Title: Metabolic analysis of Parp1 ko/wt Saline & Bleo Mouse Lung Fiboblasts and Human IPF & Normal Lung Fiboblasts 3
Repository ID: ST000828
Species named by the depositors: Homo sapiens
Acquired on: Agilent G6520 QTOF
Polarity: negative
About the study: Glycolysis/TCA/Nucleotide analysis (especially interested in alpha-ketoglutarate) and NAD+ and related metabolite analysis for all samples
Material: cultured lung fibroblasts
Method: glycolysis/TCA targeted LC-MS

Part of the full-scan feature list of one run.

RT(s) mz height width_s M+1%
148 469.946 9.5e2 20 -
149 261.061 2.5e3 6 -
149 693.971 2.1e3 21 -
149 116.969 1.9e3 16 -
149 1046.006 1.4e3 20 -
149 603.958 1.4e3 31 -
149 152.930 1.4e3 11 -
149 593.977 1.3e3 17 -
149 128.035 1.2e3 22 -
149 481.962 1.1e3 15 -
149 969.001 1.1e3 39 -
149 840.006 1.1e3 15 -
149 503.961 9.1e2 8 -
149 707.081 8.7e2 6 -
150 357.930 1.4e3 18 -
150 242.175 1.2e3 17 -
150 176.990 1.1e3 21 -
150 709.941 8.1e2 41 -
150 92.928 7.5e2 29 -
151 248.972 2.6e3 11 -
151 1034.990 1.1e3 42 -
152 822.573 2.7e3 11 -
152 1007.997 2.0e3 22 -
152 295.073 1.9e3 5 -
152 528.290 1.8e3 9 -
152 884.007 1.5e3 30 -
152 994.028 1.1e3 31 -
152 825.566 8.7e2 26 -
152 885.989 8.1e2 12 -
152 830.572 7.8e2 7 -
153 151.045 2.4e3 17 -
153 897.018 1.6e3 15 -
153 332.058 1.2e3 18 -
153 415.303 1.2e3 7 -
153 305.247 9.3e2 27 -
153 129.019 9.1e2 11 -
153 960.979 8.4e2 9 -
154 602.344 2.7e3 6 -
154 552.328 2.6e3 7 37
154 812.525 2.4e3 10 55
154 437.283 2.2e3 7 -
154 174.016 2.1e3 8 -
154 838.548 1.8e3 5 43
154 227.071 1.2e3 8 -
154 335.129 1.1e3 11 -
154 644.597 1.0e3 14 -
154 508.338 9.8e2 5 -
154 635.451 8.9e2 7 -
154 626.344 8.8e2 6 -
154 235.177 8.2e2 7 -
155 864.574 3.2e3 9 50
155 841.576 3.0e3 7 -
155 759.558 2.2e3 10 -
155 151.041 1.6e3 9 -
155 870.648 1.5e3 11 -
155 848.622 1.4e3 8 56
155 328.235 1.4e3 10 -
155 828.581 1.3e3 12 62
155 93.032 1.1e3 11 -
155 836.531 1.1e3 6 -
155 540.352 8.5e2 5 -
155 850.607 7.4e2 9 -
155 264.158 7.3e2 5 -
156 846.619 2.9e3 7 -
156 868.610 2.4e3 12 -
156 646.614 1.7e3 24 -
156 678.599 1.2e3 10 -
156 785.516 7.4e2 7 -
157 758.536 3.1e3 13 -
157 356.101 2.1e3 11 -
157 1176.235 1.8e3 22 -
157 436.281 9.6e2 14 -
157 832.611 8.0e2 18 -
158 847.637 2.1e3 26 -
158 365.139 1.6e3 11 -
158 610.541 1.6e3 17 -
158 708.641 1.5e3 19 -
158 331.262 8.2e2 18 -
159 329.246 1.5e3 12 -
159 296.081 1.2e3 13 -
159 654.554 1.1e3 17 -
159 765.860 9.0e2 10 -
159 647.611 7.5e2 11 -
160 708.495 2.5e3 15 -
160 135.045 2.0e3 12 -
160 1007.998 1.5e3 14 -
160 1177.240 9.3e2 16 -
161 845.636 2.0e3 7 -
161 1036.066 7.2e2 8 -
162 694.480 2.8e3 13 48
162 686.487 2.1e3 22 -
162 696.495 1.5e3 16 48
162 1015.224 8.2e2 12 -
163 395.149 1.8e3 13 -
163 755.558 1.8e3 15 77
163 807.574 1.3e3 10 -
163 780.027 1.2e3 141 -
163 1012.628 7.5e2 9 -
164 782.550 2.5e3 20 53
164 946.198 7.7e2 4 -
165 808.559 1.9e3 7 56
165 797.163 1.5e3 16 -
165 325.084 1.5e3 10 -
165 823.587 1.2e3 9 -
166 176.987 1.2e3 13 -
166 298.047 1.1e3 14 -
166 183.004 9.6e2 33 -
166 679.529 8.4e2 14 -
166 656.571 8.0e2 14 -
167 217.010 1.9e3 4 -
168 817.584 1.9e3 4 -
168 154.946 1.2e3 40 -
168 798.160 7.2e2 12 -
169 183.067 1.2e3 4 -
170 755.566 1.8e3 23 76
170 171.137 1.3e3 12 -
171 229.081 2.7e3 26 -
171 266.087 1.3e3 8 -
172 174.989 1.0e3 14 -
172 849.629 9.0e2 7 -
172 231.048 7.1e2 10 -
173 172.957 1.8e3 77 -
173 112.023 1.3e3 18 -
173 782.563 1.1e3 17 -
173 583.377 1.1e3 17 -
173 171.102 1.0e3 17 -
173 1062.017 9.9e2 230 -
173 874.700 7.2e2 13 -
174 757.558 9.4e2 12 -
174 874.677 7.1e2 10 -
175 730.552 2.7e3 39 -
175 425.159 1.4e3 15 -
175 1008.009 1.0e3 11 -
175 320.121 9.2e2 11 -
175 796.029 9.1e2 9 -
175 299.007 8.3e2 4 -
176 731.531 1.2e3 10 -
176 848.585 1.1e3 5 -
177 347.013 9.0e2 9 -
177 355.095 7.9e2 15 -
178 872.551 1.4e3 13 65
179 733.496 2.8e3 19 -
180 304.063 2.4e3 23 -
180 163.061 1.9e3 40 -
180 223.076 1.7e3 23 -
180 171.135 1.5e3 10 -
180 707.497 1.3e3 12 -
180 807.537 1.3e3 9 -
180 254.095 1.0e3 21 -
180 134.895 7.2e2 25 -
181 671.464 3.0e3 13 -
181 686.485 2.4e3 20 -
181 492.341 7.8e2 17 -
181 603.958 7.6e2 26 -
182 713.511 3.0e3 16 -
182 711.497 2.3e3 18 -
182 677.501 1.0e3 21 -
183 697.480 2.2e3 14 -
183 297.049 1.7e3 5 -
185 647.464 3.0e3 17 44
185 645.452 1.5e3 16 47
186 303.073 1.0e3 8 -
187 634.454 8.4e2 10 -
187 657.454 7.3e2 8 -
188 528.305 2.5e3 10 32
188 632.485 1.5e3 15 -
188 809.540 8.7e2 13 -
188 474.281 8.4e2 9 -
188 256.058 8.0e2 25 -
188 305.021 7.1e2 9 -
189 616.460 2.2e3 18 49
189 200.056 1.4e3 34 -
189 327.110 1.0e3 16 -
189 572.465 8.6e2 9 -
189 704.544 7.8e2 9 -
190 266.088 3.0e3 23 18
190 633.455 1.9e3 16 58
190 473.280 1.5e3 12 -
190 247.040 1.3e3 45 -
190 781.541 9.6e2 8 -
190 508.345 7.2e2 13 -
191 526.290 2.4e3 14 -
191 586.457 7.6e2 13 -
191 731.538 7.0e2 8 -
192 560.434 2.4e3 14 42
192 527.300 1.0e3 12 -
192 245.062 7.2e2 12 -
193 502.286 1.0e3 11 -
193 756.580 8.6e2 5 -
193 808.531 8.0e2 14 -
194 1008.012 9.8e2 8 -
195 479.306 3.2e3 12 -
195 463.294 2.6e3 17 -
195 825.560 2.5e3 32 43
195 280.042 2.3e3 38 -
195 223.079 1.7e3 21 -
195 709.374 1.6e3 8 -
195 576.449 1.6e3 14 34
195 121.031 1.5e3 11 -
195 847.622 9.3e2 12 -
195 282.039 8.9e2 20 -
195 335.226 7.9e2 7 -
196 321.210 1.2e3 14 -
196 809.530 7.9e2 19 -
197 110.025 1.1e3 24 -
197 153.052 1.1e3 8 -
198 337.209 9.6e2 7 -
198 999.013 8.9e2 65 -
198 1006.975 7.0e2 25 -
199 476.276 2.0e3 16 -
199 781.531 1.3e3 17 50
199 603.957 9.1e2 134 -
199 847.445 7.6e2 20 -
199 183.004 7.5e2 6 -
200 171.134 1.6e3 12 -
200 708.646 8.4e2 6 -
201 128.035 1.0e3 21 -
202 307.194 1.3e3 15 -
202 299.002 8.1e2 22 -
202 789.561 7.1e2 16 -
203 759.519 3.1e3 18 -
203 279.230 1.3e3 48 -
203 845.661 9.3e2 13 -
203 803.572 8.9e2 17 -
203 474.358 8.2e2 15 -
204 807.513 8.4e2 7 -
205 735.514 3.0e3 16 -
205 715.504 1.6e3 13 -
205 731.493 1.4e3 12 -
205 756.576 9.0e2 13 -
205 176.087 7.3e2 30 -
206 779.562 2.2e3 18 -
206 705.473 1.1e3 17 50
206 353.200 1.1e3 16 -
206 323.187 7.7e2 9 -
207 707.488 3.2e3 16 50
207 171.099 1.1e3 17 -
207 450.265 9.3e2 18 -
207 143.035 8.9e2 11 -
207 158.121 7.2e2 21 -
208 309.173 1.3e3 9 -
208 450.260 1.2e3 11 -
208 176.988 9.6e2 149 -
209 691.455 3.1e3 15 37
209 730.557 1.1e3 8 -
210 279.161 2.8e3 14 -
210 395.386 1.3e3 20 33
210 240.063 7.5e2 6 -
210 149.007 7.4e2 9 -
211 250.144 1.3e3 11 -
211 426.966 1.1e3 8 -
212 341.199 9.0e2 6 -
213 393.373 2.1e3 13 23
213 765.539 1.2e3 9 -
214 768.529 3.1e3 19 -
214 187.096 7.3e2 41 -
215 381.370 1.7e3 13 -
215 574.457 8.8e2 18 -
215 172.059 8.1e2 11 -
217 353.341 2.2e3 18 29
217 171.098 1.7e3 27 -
217 391.356 1.1e3 21 -
218 744.538 2.3e3 22 -
219 151.058 2.0e3 48 -
219 821.523 1.4e3 17 -
219 235.178 1.0e3 18 -
219 224.030 7.8e2 7 -
219 92.928 7.7e2 38 -
219 481.175 7.0e2 7 -
220 390.267 2.7e3 16 27
220 364.330 1.6e3 10 -
220 183.009 1.3e3 22 -
220 387.323 1.1e3 16 -
220 718.494 8.3e2 6 -
220 256.060 7.8e2 45 -
220 315.077 7.4e2 20 -
221 434.235 1.4e3 14 -
221 1034.988 1.1e3 94 -
221 174.993 1.0e3 19 -
221 357.928 8.1e2 29 -
222 401.316 7.6e2 17 -
223 240.062 1.2e3 24 -
223 392.228 9.0e2 10 -
223 309.151 7.3e2 13 -
224 361.309 2.3e3 16 -
224 171.137 1.9e3 126 -
224 237.117 9.0e2 13 -
224 478.298 8.4e2 6 -
224 432.221 7.9e2 14 -
224 136.892 7.1e2 27 -
224 241.057 7.1e2 8 -
225 278.054 1.7e3 34 -
225 151.057 1.5e3 14 -
225 392.231 1.1e3 12 -
225 385.308 1.0e3 15 -
225 261.058 9.6e2 16 -
226 181.071 2.0e3 49 -
226 383.299 9.5e2 8 -
226 351.325 8.4e2 14 -
226 410.239 7.2e2 9 -
227 325.308 2.2e3 21 29
227 275.167 1.9e3 17 -
227 208.071 1.3e3 109 -
227 314.080 1.0e3 32 -
227 335.059 9.9e2 12 -
227 410.235 8.3e2 15 -
227 729.560 8.2e2 44 -
227 237.114 8.2e2 13 -
227 714.503 7.6e2 10 -
227 222.095 7.6e2 9 -
228 218.030 1.2e3 23 -
228 323.295 8.2e2 15 -
228 199.170 7.5e2 45 -
228 820.540 7.3e2 7 -
228 224.030 7.3e2 7 -
229 386.235 1.6e3 13 -
231 368.254 1.4e3 8 -
231 485.269 9.6e2 8 -
231 271.086 7.5e2 56 -
231 593.975 7.3e2 22 -
231 820.526 7.2e2 12 -
232 285.100 2.8e3 96 -
232 437.271 1.0e3 20 -
232 530.298 8.5e2 34 -
232 275.052 7.2e2 15 -
232 242.169 7.1e2 11 -
233 247.040 1.5e3 37 -
234 364.214 2.4e3 20 -
234 511.324 1.5e3 15 -
234 281.034 8.1e2 10 -
235 744.550 1.8e3 35 -
235 134.894 1.4e3 43 -
236 721.324 2.0e3 34 51
236 177.037 7.3e2 6 -
237 174.992 8.1e2 4 -
238 720.325 7.0e2 27 -
239 299.263 1.3e3 13 -
239 343.247 1.2e3 13 -
239 381.243 9.0e2 17 -
239 487.312 7.1e2 24 -
240 218.032 1.2e3 46 -
240 349.271 1.1e3 13 -
240 235.179 9.5e2 18 -
240 386.239 8.2e2 6 -
241 509.313 2.8e3 18 32
241 464.328 1.9e3 21 -
241 286.272 1.7e3 21 -
241 312.294 1.0e3 6 -
241 407.257 9.2e2 22 -
242 342.242 2.1e3 15 -
242 693.970 1.2e3 152 -
242 729.551 9.0e2 9 -
242 154.944 7.6e2 13 -
244 325.201 1.6e3 10 -
244 485.309 1.4e3 18 -
244 296.266 1.2e3 22 -
244 131.035 9.1e2 41 -
244 360.221 8.3e2 16 -
244 174.990 7.7e2 13 -
244 298.997 7.3e2 15 -
244 595.394 7.1e2 22 -
245 485.303 1.6e3 14 -
246 343.238 1.2e3 10 -
246 293.246 9.4e2 13 -
247 319.234 2.6e3 22 -
247 358.243 1.4e3 9 -
247 71.014 1.4e3 64 -
247 316.235 8.7e2 12 -
248 907.533 2.8e3 23 59
248 143.035 1.3e3 61 -
249 321.232 1.4e3 22 -
249 999.014 1.1e3 76 -
249 978.974 8.5e2 74 -
249 915.581 7.5e2 28 -
250 311.164 1.7e3 9 -
250 796.020 1.0e3 79 -
250 318.227 1.0e3 15 -
251 462.313 1.9e3 18 -
251 259.243 1.3e3 22 -
251 897.564 1.1e3 26 56
251 299.001 8.2e2 11 -
252 299.258 1.9e3 35 -
252 101.024 1.4e3 66 -
253 121.065 3.1e3 14 -
253 315.223 2.7e3 4 -
253 867.536 2.5e3 22 -
253 150.932 1.1e3 17 -
253 895.554 8.4e2 24 -
254 872.546 2.0e3 22 47
254 325.192 9.2e2 10 -
255 375.222 1.7e3 20 -
255 85.029 1.2e3 57 -
255 337.220 1.0e3 7 -
255 897.018 9.5e2 97 -
255 593.978 8.4e2 30 -
256 843.536 2.2e3 22 -
256 914.581 1.9e3 24 -
256 856.505 1.8e3 24 -
256 868.543 1.6e3 24 -
256 481.305 1.1e3 5 -
